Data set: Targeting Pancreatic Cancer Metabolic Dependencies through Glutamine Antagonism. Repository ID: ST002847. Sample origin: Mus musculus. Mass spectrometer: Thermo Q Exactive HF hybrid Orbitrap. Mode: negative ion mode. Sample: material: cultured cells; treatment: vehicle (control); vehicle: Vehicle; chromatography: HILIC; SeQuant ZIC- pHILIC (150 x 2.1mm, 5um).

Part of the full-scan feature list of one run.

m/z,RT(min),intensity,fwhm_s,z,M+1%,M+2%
78.0572,24.75,1.4e5,23,-,-,-
586.8149,24.75,1.4e5,12,-,-,-
166.9178,24.75,1.4e5,26,-,-,-
121.9614,24.75,1.3e5,22,-,-,-
78.0370,24.75,1.3e5,16,-,-,-
121.9670,24.75,1.2e5,24,-,-,-
487.6452,24.75,9.8e4,22,-,-,-
156.9541,24.75,7.7e4,16,-,-,-
183.9829,24.75,7.2e4,22,-,-,-
93.7636,24.75,7.2e4,18,-,-,-
78.0348,24.75,7.0e4,27,-,-,-
398.9756,24.75,6.5e4,24,-,-,-
163.4120,24.75,6.5e4,29,-,-,-
162.9906,24.75,6.0e4,16,-,-,-
162.9833,24.75,5.8e4,29,-,-,-
78.0235,24.75,5.7e4,27,-,-,-
844.7168,24.78,1.9e5,10,-,-,-
315.4005,24.78,1.8e5,14,2,62,-
666.2770,24.78,1.8e5,14,2,42,-
692.7801,24.78,1.6e5,22,-,-,-
121.9990,24.78,1.5e5,22,-,-,-
124.9703,24.78,1.5e5,32,-,-,-
580.3095,24.78,1.4e5,16,2,88,-
633.2918,24.78,1.3e5,20,2,54,-
719.2596,24.78,1.3e5,14,-,-,-
303.9081,24.78,1.2e5,16,-,-,-
507.0394,24.78,1.2e5,17,-,-,-
225.9678,24.78,1.1e5,20,-,-,-
121.9487,24.78,1.1e5,22,-,-,-
121.9306,24.78,1.1e5,22,-,-,-
626.8078,24.78,1.1e5,17,-,-,-
121.9706,24.78,1.0e5,25,-,-,-
121.9505,24.78,9.6e4,27,-,-,-
207.0035,24.78,9.6e4,17,-,-,-
121.9740,24.78,8.8e4,22,-,-,-
161.9509,24.78,8.1e4,18,-,-,-
78.0435,24.78,7.5e4,32,-,-,-
601.8034,24.78,7.1e4,20,-,-,-
362.8896,24.78,7.0e4,10,-,-,-
970.6785,24.78,7.0e4,18,-,-,-
402.8821,24.78,6.9e4,25,-,-,-
161.9749,24.78,6.5e4,14,-,-,-
93.7644,24.78,6.4e4,18,-,-,-
229.6858,24.78,6.4e4,28,-,-,-
739.2613,24.78,6.4e4,12,-,-,-
78.0718,24.78,6.2e4,19,-,-,-
233.1537,24.78,5.8e4,26,-,-,-
78.0065,24.78,5.7e4,24,-,-,-
94.2899,24.78,5.6e4,19,-,-,-
97.0042,24.78,5.6e4,31,-,-,-
384.8745,24.78,5.5e4,34,-,-,-
158.9429,24.78,4.1e4,35,-,-,-
78.0248,24.78,4.1e4,31,-,-,-
78.0309,24.78,4.0e4,36,-,-,-
78.0292,24.82,1.7e5,8,-,-,-
190.9540,24.82,1.5e5,30,-,-,-
78.0618,24.82,1.5e5,19,-,-,-
864.7137,24.82,1.4e5,13,-,-,-
166.9950,24.82,1.4e5,29,-,-,-
78.0592,24.82,1.0e5,18,-,-,-
134.9717,24.82,1.0e5,26,-,-,-
78.0666,24.82,1.0e5,22,-,-,-
487.9995,24.82,9.9e4,24,-,-,-
162.8833,24.82,9.7e4,26,-,-,-
414.8799,24.82,7.8e4,16,-,-,-
87.2723,24.82,7.5e4,26,-,-,-
78.0058,24.82,7.1e4,25,-,-,-
78.0120,24.82,7.0e4,23,-,-,-
78.0470,24.82,7.0e4,28,-,-,-
165.9722,24.82,6.9e4,21,-,-,-
78.0705,24.82,6.5e4,30,-,-,-
78.0455,24.82,6.4e4,26,-,-,-
648.1166,24.82,5.7e4,15,-,-,-
81.9898,24.82,4.9e4,26,-,-,-
78.0279,24.85,1.7e5,7,-,-,-
123.9695,24.85,1.6e5,35,-,-,-
654.7844,24.85,1.6e5,13,-,-,-
121.9642,24.85,1.3e5,28,-,-,-
166.9166,24.85,1.2e5,33,-,-,-
527.3280,24.85,1.1e5,16,-,-,-
256.9261,24.85,1.0e5,22,-,-,-
506.6238,24.85,1.0e5,23,-,-,-
78.0729,24.85,9.9e4,19,-,-,-
78.0495,24.85,9.6e4,23,-,-,-
121.8890,24.85,8.7e4,28,-,-,-
507.0347,24.85,8.2e4,22,-,-,-
772.2401,24.85,7.9e4,14,-,-,-
78.0361,24.85,7.5e4,25,-,-,-
78.0678,24.85,7.0e4,22,-,-,-
78.0967,24.85,6.7e4,25,-,-,-
613.0682,24.85,5.8e4,20,-,-,-
228.1802,24.85,5.5e4,28,-,-,-
121.9112,24.87,1.3e5,15,-,-,-
78.0599,24.87,1.1e5,26,-,-,-
82.9722,24.87,9.6e4,24,-,-,-
121.9723,24.87,9.2e4,26,-,-,-
78.0691,24.87,8.2e4,21,-,-,-
244.9047,24.87,7.3e4,44,-,-,-
206.8962,24.87,6.5e4,22,-,-,-
93.7616,24.87,6.2e4,19,-,-,-
